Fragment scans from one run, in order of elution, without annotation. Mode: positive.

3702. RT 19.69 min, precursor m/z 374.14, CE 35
{"msms": {"164.20": 93, "177.31": 33, "235.03": 28, "279.28": 24, "304.14": 34, "307.68": 71, "323.44": 25, "326.43": 45, "331.10": 52, "337.99": 33, "355.18": 36, "356.02": 100, "359.24": 33, "362.00": 49}}

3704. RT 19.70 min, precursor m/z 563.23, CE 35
{"msms": {"369.93": 8, "400.95": 10, "432.51": 7, "441.25": 9, "474.97": 15, "475.77": 11, "484.54": 7, "498.24": 9, "532.04": 35, "533.68": 100, "534.65": 36, "545.00": 19, "553.63": 7, "554.74": 11}}

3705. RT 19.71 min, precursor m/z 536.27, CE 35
{"msms": {"308.23": 30, "333.54": 9, "360.22": 10, "395.24": 9, "419.71": 11, "470.53": 23, "472.05": 14, "482.97": 40, "500.13": 11, "500.84": 9, "510.56": 19, "518.01": 100, "518.89": 8, "527.24": 10}}

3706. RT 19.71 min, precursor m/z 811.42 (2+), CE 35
{"msms": {"666.36": 19, "680.27": 63, "681.05": 14, "722.78": 14, "723.47": 6, "736.70": 100, "737.44": 44, "788.49": 20, "793.41": 10, "1066.43": 7, "1164.67": 11, "1165.55": 22, "1166.52": 6, "1222.54": 9}}

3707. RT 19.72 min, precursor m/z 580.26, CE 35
{"msms": {"195.28": 30, "243.17": 11, "265.73": 13, "336.30": 24, "366.57": 17, "368.18": 100, "377.44": 9, "483.20": 17, "510.15": 14, "516.40": 9, "536.93": 11, "548.17": 73, "550.74": 26, "562.12": 12}}

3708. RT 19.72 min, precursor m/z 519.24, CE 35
{"msms": {"259.90": 45, "357.12": 64, "394.81": 36, "420.57": 68, "430.67": 100, "437.76": 36, "442.86": 36, "444.81": 27, "474.96": 59, "487.73": 32, "490.08": 32, "496.47": 70, "501.32": 35, "510.29": 66}}

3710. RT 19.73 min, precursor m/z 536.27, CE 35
{"msms": {"308.21": 61, "358.31": 10, "438.83": 15, "448.33": 13, "464.43": 13, "470.06": 12, "475.51": 14, "483.13": 15, "498.71": 18, "499.46": 12, "500.48": 27, "501.08": 13, "502.06": 20, "518.03": 100}}

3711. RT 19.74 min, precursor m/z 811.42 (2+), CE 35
{"msms": {"666.27": 18, "680.21": 51, "681.07": 17, "722.84": 17, "728.07": 11, "736.77": 100, "737.49": 32, "788.57": 30, "793.27": 7, "794.03": 6, "1066.46": 6, "1164.52": 10, "1165.53": 22, "1222.44": 12}}

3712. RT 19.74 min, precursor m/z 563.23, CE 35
{"msms": {"307.30": 9, "400.27": 14, "401.23": 8, "468.66": 6, "475.03": 26, "475.95": 21, "488.75": 7, "531.77": 14, "533.49": 100, "534.39": 26, "542.47": 15, "545.09": 17, "553.91": 9, "554.61": 7}}

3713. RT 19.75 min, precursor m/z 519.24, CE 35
{"msms": {"324.64": 29, "357.10": 22, "380.18": 27, "387.12": 31, "410.12": 35, "434.18": 27, "438.54": 83, "465.54": 31, "469.69": 34, "482.37": 28, "490.15": 72, "493.79": 20, "501.30": 100, "509.63": 30}}

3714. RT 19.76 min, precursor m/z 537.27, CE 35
{"msms": {"308.91": 26, "340.11": 18, "361.14": 77, "373.33": 22, "388.04": 15, "418.66": 18, "429.58": 19, "482.92": 31, "490.80": 18, "506.13": 28, "519.24": 100, "520.53": 16, "522.14": 20, "527.82": 27}}

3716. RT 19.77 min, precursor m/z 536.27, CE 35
{"msms": {"181.27": 9, "288.19": 11, "308.07": 59, "359.98": 11, "367.35": 17, "374.35": 10, "420.26": 8, "468.01": 18, "471.13": 12, "482.99": 26, "496.82": 17, "518.00": 100, "519.06": 11, "527.82": 12}}

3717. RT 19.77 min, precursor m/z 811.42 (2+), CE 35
{"msms": {"665.93": 9, "666.59": 14, "680.19": 59, "680.84": 16, "723.00": 19, "736.71": 100, "737.43": 40, "788.50": 24, "793.52": 11, "1066.48": 9, "1164.49": 9, "1165.43": 23, "1166.54": 6, "1222.59": 8}}

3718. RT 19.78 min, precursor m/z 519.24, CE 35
{"msms": {"357.11": 17, "387.19": 100, "397.08": 16, "408.88": 19, "430.32": 28, "437.21": 21, "438.19": 56, "447.72": 22, "451.57": 17, "458.03": 70, "465.25": 35, "487.32": 24, "501.16": 37, "509.77": 93}}

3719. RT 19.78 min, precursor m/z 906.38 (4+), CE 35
{"msms": {"890.71": 15, "1039.27": 11, "1082.97": 25, "1088.69": 40, "1109.92": 13, "1111.46": 14, "1115.60": 36, "1116.39": 14, "1121.00": 16, "1121.80": 100, "1132.33": 14, "1159.67": 18, "1164.89": 17, "1170.84": 23}}

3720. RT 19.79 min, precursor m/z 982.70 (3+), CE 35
{"msms": {"820.28": 28, "896.85": 63, "902.74": 24, "905.25": 57, "945.73": 35, "951.55": 51, "961.82": 30, "964.73": 100, "966.72": 36, "967.40": 29, "1136.34": 56, "1280.98": 31, "1289.43": 35, "1306.47": 42}}

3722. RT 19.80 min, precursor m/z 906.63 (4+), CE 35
{"msms": {"845.65": 7, "878.34": 10, "1076.66": 7, "1082.86": 22, "1088.62": 32, "1109.77": 9, "1115.67": 38, "1120.83": 15, "1121.74": 100, "1132.36": 20, "1159.34": 8, "1159.99": 10, "1164.59": 9, "1170.55": 12}}

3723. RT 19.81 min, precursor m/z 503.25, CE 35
{"msms": {"342.20": 29, "345.45": 51, "370.90": 35, "379.14": 64, "404.37": 28, "413.19": 100, "414.71": 30, "422.06": 80, "422.68": 51, "460.28": 55, "485.21": 67, "487.22": 35, "493.83": 55, "494.78": 27}}

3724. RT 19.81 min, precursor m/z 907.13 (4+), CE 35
{"msms": {"878.58": 10, "1082.66": 9, "1083.28": 24, "1089.19": 59, "1110.28": 14, "1116.26": 49, "1120.59": 7, "1122.15": 100, "1132.76": 11, "1154.30": 9, "1159.44": 7, "1160.31": 18, "1165.26": 17, "1171.29": 28}}

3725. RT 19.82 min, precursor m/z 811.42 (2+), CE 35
{"msms": {"666.62": 11, "680.17": 53, "680.92": 28, "722.80": 14, "728.01": 6, "736.73": 100, "737.40": 38, "788.50": 27, "793.66": 11, "1066.51": 8, "1164.63": 9, "1165.52": 23, "1166.57": 8, "1222.48": 8}}

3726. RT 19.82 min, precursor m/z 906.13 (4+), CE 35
{"msms": {"1047.79": 11, "1067.16": 8, "1071.21": 7, "1082.52": 21, "1088.22": 29, "1115.49": 25, "1120.08": 10, "1121.24": 100, "1122.25": 7, "1125.96": 13, "1159.03": 8, "1163.94": 8, "1170.29": 9, "1523.94": 7}}

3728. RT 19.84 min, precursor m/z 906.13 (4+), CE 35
{"msms": {"1039.95": 8, "1082.77": 22, "1088.66": 33, "1115.91": 38, "1120.31": 9, "1121.73": 100, "1126.35": 9, "1132.51": 18, "1153.37": 11, "1159.02": 10, "1159.90": 22, "1164.84": 16, "1170.82": 22, "1401.36": 8}}

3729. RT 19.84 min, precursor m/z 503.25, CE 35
{"msms": {"191.15": 36, "341.84": 37, "345.10": 71, "356.26": 40, "367.10": 30, "391.78": 30, "397.95": 60, "413.76": 31, "422.42": 100, "433.53": 32, "458.43": 45, "472.98": 30, "485.17": 90, "494.28": 32}}

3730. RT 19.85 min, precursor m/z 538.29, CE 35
{"msms": {"279.42": 96, "300.25": 47, "345.60": 49, "363.33": 64, "376.05": 52, "424.37": 37, "428.25": 58, "444.79": 54, "493.23": 70, "502.40": 41, "512.77": 50, "520.23": 73, "521.54": 100, "523.14": 46}}

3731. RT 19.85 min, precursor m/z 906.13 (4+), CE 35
{"msms": {"867.10": 14, "878.25": 14, "890.62": 14, "1072.91": 14, "1082.34": 24, "1084.14": 14, "1088.45": 54, "1103.52": 14, "1115.36": 44, "1121.46": 100, "1132.23": 20, "1159.28": 44, "1159.93": 17, "1170.46": 45}}

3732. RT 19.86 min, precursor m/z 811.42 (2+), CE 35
{"msms": {"666.24": 13, "680.20": 52, "680.97": 15, "722.97": 16, "728.03": 9, "736.74": 100, "737.43": 36, "788.52": 22, "793.59": 13, "1065.46": 6, "1066.44": 8, "1164.64": 13, "1165.53": 19, "1222.48": 8}}

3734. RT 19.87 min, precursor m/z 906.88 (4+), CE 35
{"msms": {"874.22": 8, "878.23": 8, "1077.09": 10, "1082.41": 8, "1083.02": 29, "1089.05": 54, "1115.99": 39, "1121.93": 100, "1132.55": 17, "1148.08": 8, "1160.20": 12, "1164.98": 16, "1170.98": 21, "1525.04": 7}}

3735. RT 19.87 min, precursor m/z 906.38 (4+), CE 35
{"msms": {"890.48": 12, "1016.71": 12, "1072.82": 10, "1082.28": 18, "1088.39": 35, "1110.98": 10, "1115.46": 50, "1120.66": 11, "1121.53": 100, "1126.27": 11, "1132.20": 19, "1159.53": 17, "1164.60": 23, "1170.46": 19}}

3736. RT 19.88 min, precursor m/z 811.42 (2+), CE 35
{"msms": {"666.23": 15, "680.15": 58, "680.91": 19, "722.76": 13, "723.50": 6, "728.06": 11, "736.76": 100, "737.44": 28, "788.49": 22, "794.03": 8, "1066.48": 7, "1164.59": 10, "1165.58": 19, "1222.60": 10}}

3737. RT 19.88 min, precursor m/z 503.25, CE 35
{"msms": {"309.19": 42, "355.66": 37, "379.16": 37, "404.67": 38, "412.83": 49, "414.75": 50, "421.54": 85, "422.33": 100, "431.20": 41, "457.27": 43, "457.94": 38, "473.12": 38, "485.27": 76, "493.75": 49}}

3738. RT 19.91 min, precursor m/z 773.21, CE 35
{"msms": {"302.22": 8, "317.10": 100, "359.12": 7, "449.01": 11, "461.06": 5, "479.04": 6, "610.97": 7, "640.63": 14}}

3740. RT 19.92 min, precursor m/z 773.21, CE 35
{"msms": {"302.16": 8, "317.09": 100, "359.16": 6, "449.17": 8, "479.04": 6, "610.95": 7, "640.99": 10}}

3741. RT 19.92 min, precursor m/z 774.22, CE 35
{"msms": {"317.24": 100, "318.16": 95, "359.98": 11, "383.75": 15, "450.16": 12, "479.02": 13, "480.02": 19, "559.40": 12, "611.97": 15, "641.02": 15, "642.04": 11, "691.94": 12, "729.30": 17, "748.01": 10}}

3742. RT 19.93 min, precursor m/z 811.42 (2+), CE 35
{"msms": {"666.25": 21, "680.24": 53, "680.96": 14, "722.78": 13, "727.94": 5, "736.77": 100, "737.46": 32, "788.48": 23, "793.21": 5, "794.06": 6, "1066.46": 6, "1164.48": 10, "1165.45": 18, "1222.66": 8}}

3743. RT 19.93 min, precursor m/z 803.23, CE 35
{"msms": {"332.16": 12, "347.18": 100, "389.01": 12, "478.94": 14, "509.06": 11, "641.05": 11, "670.82": 8, "672.86": 5, "775.66": 6, "780.35": 5, "780.95": 5}}

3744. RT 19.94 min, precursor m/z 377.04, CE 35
{"msms": {"307.99": 32, "308.96": 100}}

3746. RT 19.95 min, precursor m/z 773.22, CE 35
{"msms": {"302.04": 7, "317.10": 100, "449.11": 8, "461.22": 5, "478.92": 13, "491.17": 5, "611.10": 8, "640.53": 5, "641.13": 11}}

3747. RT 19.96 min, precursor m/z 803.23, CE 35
{"msms": {"332.20": 9, "347.13": 100, "389.10": 11, "479.18": 12, "509.08": 11, "641.24": 7, "670.73": 8, "729.30": 5, "736.90": 4}}

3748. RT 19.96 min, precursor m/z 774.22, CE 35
{"msms": {"317.23": 97, "318.19": 100, "350.28": 20, "359.12": 16, "447.48": 15, "448.97": 17, "504.13": 15, "564.49": 14, "598.24": 46, "611.59": 52, "642.24": 24, "714.13": 19, "755.57": 15, "758.65": 15}}

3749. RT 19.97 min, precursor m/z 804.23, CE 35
{"msms": {"332.15": 12, "333.13": 24, "347.09": 100, "348.07": 95, "389.14": 22, "390.14": 28, "478.99": 18, "480.13": 18, "491.11": 8, "520.01": 12, "642.14": 15, "672.72": 11, "729.68": 15, "791.85": 9}}

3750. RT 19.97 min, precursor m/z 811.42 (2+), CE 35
{"msms": {"666.45": 14, "680.21": 56, "680.95": 15, "722.75": 11, "723.36": 7, "728.41": 5, "736.75": 100, "737.47": 31, "788.46": 20, "793.56": 11, "1066.44": 7, "1164.66": 11, "1165.56": 15, "1222.52": 8}}

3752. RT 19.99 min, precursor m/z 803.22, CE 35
{"msms": {"332.00": 9, "347.08": 100, "359.16": 5, "389.13": 34, "479.05": 33, "508.98": 11, "640.97": 13, "670.82": 14, "790.36": 4}}

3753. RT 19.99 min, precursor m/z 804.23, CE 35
{"msms": {"332.07": 14, "333.12": 5, "347.12": 100, "348.12": 47, "389.19": 19, "390.15": 9, "479.06": 19, "480.04": 12, "509.22": 9, "640.88": 13, "641.91": 13, "670.76": 15, "671.89": 4, "729.31": 5}}

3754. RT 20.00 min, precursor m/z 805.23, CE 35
{"msms": {"333.07": 15, "347.13": 100, "348.12": 50, "349.13": 26, "389.15": 12, "390.17": 12, "480.11": 12, "642.96": 17, "671.98": 10, "672.95": 10, "715.02": 27, "730.48": 23, "787.45": 10, "792.58": 13}}

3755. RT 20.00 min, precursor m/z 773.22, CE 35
{"msms": {"316.94": 100, "410.09": 13, "425.18": 14, "449.11": 15, "479.10": 22, "575.94": 12, "610.66": 20, "639.86": 11, "640.88": 28, "747.80": 19, "753.70": 33, "754.66": 27, "755.89": 12, "758.54": 14}}

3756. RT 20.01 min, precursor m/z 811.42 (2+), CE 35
{"msms": {"666.52": 14, "680.25": 47, "680.95": 17, "722.70": 12, "728.10": 5, "736.78": 100, "737.42": 27, "788.45": 21, "793.65": 10, "1066.39": 8, "1164.53": 10, "1165.55": 14, "1166.62": 5, "1222.62": 8}}

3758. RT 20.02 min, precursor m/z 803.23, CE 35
{"msms": {"332.08": 14, "347.20": 100, "389.15": 19, "479.05": 24, "491.18": 5, "509.06": 13, "640.96": 11, "670.76": 11}}

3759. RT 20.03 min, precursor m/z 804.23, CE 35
{"msms": {"332.08": 10, "347.11": 100, "348.10": 18, "389.13": 21, "390.24": 9, "479.03": 22, "480.17": 7, "491.03": 5, "508.89": 9, "641.00": 14, "641.96": 7, "670.83": 11, "671.99": 5}}

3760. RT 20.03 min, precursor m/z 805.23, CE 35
{"msms": {"345.10": 12, "347.12": 100, "348.17": 76, "349.12": 53, "389.27": 33, "390.16": 23, "391.14": 20, "479.16": 26, "480.35": 15, "481.30": 36, "511.04": 11, "523.07": 12, "642.72": 30, "782.47": 22}}

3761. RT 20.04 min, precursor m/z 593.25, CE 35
{"msms": {"177.13": 35, "329.79": 32, "344.13": 29, "344.94": 47, "381.14": 88, "381.76": 21, "386.43": 20, "429.39": 20, "431.14": 29, "505.14": 52, "557.19": 41, "574.20": 48, "575.10": 26, "583.22": 100}}

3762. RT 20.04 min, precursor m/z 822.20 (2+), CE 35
{"msms": {"347.20": 12, "421.14": 17, "476.14": 4, "487.23": 4, "583.09": 10, "649.13": 84, "841.09": 36, "1186.85": 100}}

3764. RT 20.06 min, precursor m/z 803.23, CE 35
{"msms": {"332.18": 18, "347.09": 100, "389.20": 19, "479.11": 25, "491.13": 7, "508.87": 9, "640.96": 11, "670.85": 11}}

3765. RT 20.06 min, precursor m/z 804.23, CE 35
{"msms": {"332.05": 11, "347.10": 100, "389.08": 10, "479.03": 14, "509.11": 8, "640.98": 9, "670.92": 12}}

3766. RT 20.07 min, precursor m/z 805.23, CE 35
{"msms": {"332.28": 16, "334.22": 13, "347.12": 100, "348.22": 47, "349.15": 34, "389.06": 22, "391.15": 28, "479.09": 17, "480.14": 22, "481.20": 33, "641.99": 24, "673.02": 20, "715.01": 17, "717.13": 14}}

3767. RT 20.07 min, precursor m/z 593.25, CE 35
{"msms": {"344.57": 23, "345.24": 100, "349.33": 28, "381.33": 65, "421.61": 33, "427.24": 14, "442.87": 19, "504.41": 18, "523.23": 26, "527.53": 45, "537.85": 17, "560.82": 37, "574.90": 28, "576.58": 32}}

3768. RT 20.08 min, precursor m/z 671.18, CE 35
{"msms": {"332.08": 5, "347.03": 100, "509.06": 5}}

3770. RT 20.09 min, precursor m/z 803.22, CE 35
{"msms": {"332.17": 14, "347.15": 100, "389.23": 23, "479.09": 29, "508.94": 16, "641.02": 20, "670.81": 11}}

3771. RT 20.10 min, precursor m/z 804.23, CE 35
{"msms": {"332.19": 12, "347.10": 100, "348.19": 21, "389.19": 21, "390.19": 10, "479.12": 20, "480.10": 8, "509.12": 9, "510.02": 4, "640.99": 11, "642.09": 9, "670.72": 14}}

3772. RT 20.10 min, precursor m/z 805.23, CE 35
{"msms": {"347.15": 100, "348.15": 71, "349.10": 50, "389.85": 27, "391.16": 15, "479.37": 22, "480.30": 28, "481.03": 23, "642.99": 26, "659.54": 21, "672.77": 21, "684.33": 22, "715.19": 17, "730.22": 28}}

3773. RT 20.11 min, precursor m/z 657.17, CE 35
{"msms": {"318.02": 6, "333.09": 100, "494.91": 7}}

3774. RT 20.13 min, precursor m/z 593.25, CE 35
{"msms": {"197.32": 33, "309.39": 27, "327.27": 45, "345.41": 37, "358.13": 31, "421.36": 67, "427.25": 74, "431.06": 100, "485.23": 36, "503.12": 32, "511.52": 43, "531.09": 27, "548.48": 44, "575.15": 83}}

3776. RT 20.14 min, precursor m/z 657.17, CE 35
{"msms": {"318.13": 5, "333.08": 100, "494.89": 8}}

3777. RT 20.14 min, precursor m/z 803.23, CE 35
{"msms": {"332.08": 9, "347.16": 100, "389.20": 16, "479.12": 16, "508.98": 11, "640.96": 9, "670.70": 13}}

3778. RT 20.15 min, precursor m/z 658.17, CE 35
{"msms": {"318.08": 7, "319.06": 5, "333.09": 77, "334.11": 100, "494.96": 5, "495.90": 12}}

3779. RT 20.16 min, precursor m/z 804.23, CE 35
{"msms": {"332.06": 27, "347.08": 100, "348.23": 72, "390.00": 29, "479.08": 19, "480.10": 30, "509.78": 15, "626.32": 8, "640.91": 9, "641.95": 26, "664.03": 9, "671.06": 17, "721.28": 10, "729.61": 19}}

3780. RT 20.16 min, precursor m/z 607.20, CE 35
{"msms": {"344.18": 5, "363.29": 9, "395.16": 100}}

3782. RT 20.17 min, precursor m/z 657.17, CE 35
{"msms": {"317.96": 5, "333.11": 100, "495.10": 8}}

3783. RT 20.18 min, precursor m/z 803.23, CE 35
{"msms": {"332.06": 8, "347.05": 100, "389.16": 9, "479.02": 10, "491.21": 5, "509.10": 5, "671.18": 10}}

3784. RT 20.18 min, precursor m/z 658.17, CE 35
{"msms": {"318.06": 7, "319.08": 5, "333.05": 87, "334.04": 100, "495.06": 5, "496.00": 13}}

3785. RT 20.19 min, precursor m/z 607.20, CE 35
{"msms": {"363.23": 7, "395.27": 100, "396.28": 5, "575.28": 4}}

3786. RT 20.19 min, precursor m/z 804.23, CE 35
{"msms": {"347.11": 79, "348.06": 100, "389.26": 14, "390.09": 16, "413.94": 10, "480.05": 21, "641.93": 10, "658.85": 12, "671.90": 11, "673.02": 27, "705.21": 10, "729.43": 57, "778.11": 17, "794.22": 23}}

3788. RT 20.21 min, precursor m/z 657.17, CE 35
{"msms": {"318.05": 5, "333.06": 100, "495.01": 6}}

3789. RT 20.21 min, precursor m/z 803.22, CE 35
{"msms": {"332.00": 22, "347.11": 100, "389.17": 8, "479.10": 16, "509.00": 7, "521.01": 4, "640.88": 10, "670.58": 10, "671.25": 5, "728.19": 5, "729.31": 18, "737.06": 4, "775.74": 4, "785.35": 5}}

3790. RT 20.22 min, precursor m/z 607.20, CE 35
{"msms": {"363.23": 7, "395.19": 100, "396.14": 4, "575.16": 5}}

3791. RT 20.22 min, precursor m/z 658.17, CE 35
{"msms": {"333.14": 72, "334.14": 100, "496.13": 12}}

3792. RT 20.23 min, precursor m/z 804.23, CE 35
{"msms": {"332.22": 26, "347.26": 90, "348.22": 100, "509.97": 39, "565.09": 29, "660.18": 35, "671.88": 28, "673.31": 35, "715.27": 27, "729.75": 97, "760.36": 49, "781.14": 51, "786.55": 41, "794.66": 31}}

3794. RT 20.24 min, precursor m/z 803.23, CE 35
{"msms": {"332.18": 15, "347.08": 100, "389.01": 8, "640.84": 8, "658.48": 11, "670.90": 13, "672.90": 6, "714.32": 6, "722.61": 5, "728.34": 5, "729.34": 10, "737.18": 15, "777.76": 5, "794.39": 5}}

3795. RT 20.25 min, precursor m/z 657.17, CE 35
{"msms": {"318.05": 5, "333.10": 100, "494.87": 7}}

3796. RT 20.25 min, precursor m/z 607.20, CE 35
{"msms": {"363.14": 11, "395.21": 100, "396.23": 5}}

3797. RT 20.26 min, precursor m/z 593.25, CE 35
{"msms": {"360.24": 20, "381.31": 100, "419.71": 18, "472.05": 25, "487.14": 68, "488.23": 22, "492.87": 20, "526.18": 33, "549.17": 20, "561.19": 31, "569.45": 29, "574.91": 83, "582.50": 53, "584.04": 19}}

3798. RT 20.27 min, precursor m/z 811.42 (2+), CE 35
{"msms": {"666.49": 16, "680.25": 47, "681.02": 16, "722.94": 18, "728.02": 5, "736.77": 100, "737.44": 30, "788.47": 20, "793.89": 11, "1065.43": 6, "1066.52": 8, "1164.49": 11, "1165.53": 16, "1222.63": 8}}

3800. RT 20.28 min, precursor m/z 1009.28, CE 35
{"msms": {"349.90": 56, "551.39": 100, "642.91": 19, "680.13": 30, "680.90": 36, "811.19": 78, "929.98": 56, "934.77": 94, "944.70": 61}}

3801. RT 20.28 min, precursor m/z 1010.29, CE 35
{"msms": {"468.20": 21, "848.40": 50, "931.16": 51, "981.38": 46, "983.21": 56, "989.31": 90, "991.54": 26, "998.63": 100}}

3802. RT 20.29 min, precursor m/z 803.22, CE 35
{"msms": {"332.08": 26, "347.27": 100, "389.26": 19, "508.33": 14, "640.93": 13, "667.45": 26, "670.94": 20, "673.00": 39, "680.03": 19, "680.63": 13, "712.68": 18, "715.53": 13, "726.16": 27, "738.85": 12}}

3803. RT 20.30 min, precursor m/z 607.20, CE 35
{"msms": {"363.19": 6, "395.24": 100}}

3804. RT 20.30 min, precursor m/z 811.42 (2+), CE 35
{"msms": {"666.25": 16, "679.83": 14, "680.54": 53, "722.71": 16, "736.77": 100, "737.47": 33, "788.28": 18, "788.99": 8, "793.66": 14, "1066.45": 7, "1164.56": 13, "1165.50": 21, "1166.51": 7, "1222.55": 9}}

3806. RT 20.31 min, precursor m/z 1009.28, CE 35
{"msms": {"332.21": 51, "551.61": 37, "814.57": 77, "882.23": 34, "930.99": 100}}

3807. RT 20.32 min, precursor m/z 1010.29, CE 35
{"msms": {"339.88": 17, "501.86": 36, "509.93": 33, "568.35": 38, "593.09": 30, "799.10": 41, "982.28": 74, "992.40": 100}}

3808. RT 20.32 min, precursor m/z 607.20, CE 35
{"msms": {"363.18": 7, "395.22": 100}}

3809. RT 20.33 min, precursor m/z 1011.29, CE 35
{"msms": {"486.01": 53, "492.69": 40, "503.23": 30, "663.21": 11, "885.25": 35, "896.56": 62, "921.37": 38, "976.26": 23, "983.78": 23, "990.32": 100, "999.75": 38}}

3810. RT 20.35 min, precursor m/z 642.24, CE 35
{"msms": {"187.21": 15, "229.28": 15, "311.05": 16, "379.08": 59, "429.23": 16, "430.25": 23, "558.02": 32, "559.11": 91, "589.14": 17, "606.65": 94, "610.35": 16, "614.30": 67, "624.17": 100, "631.38": 17}}
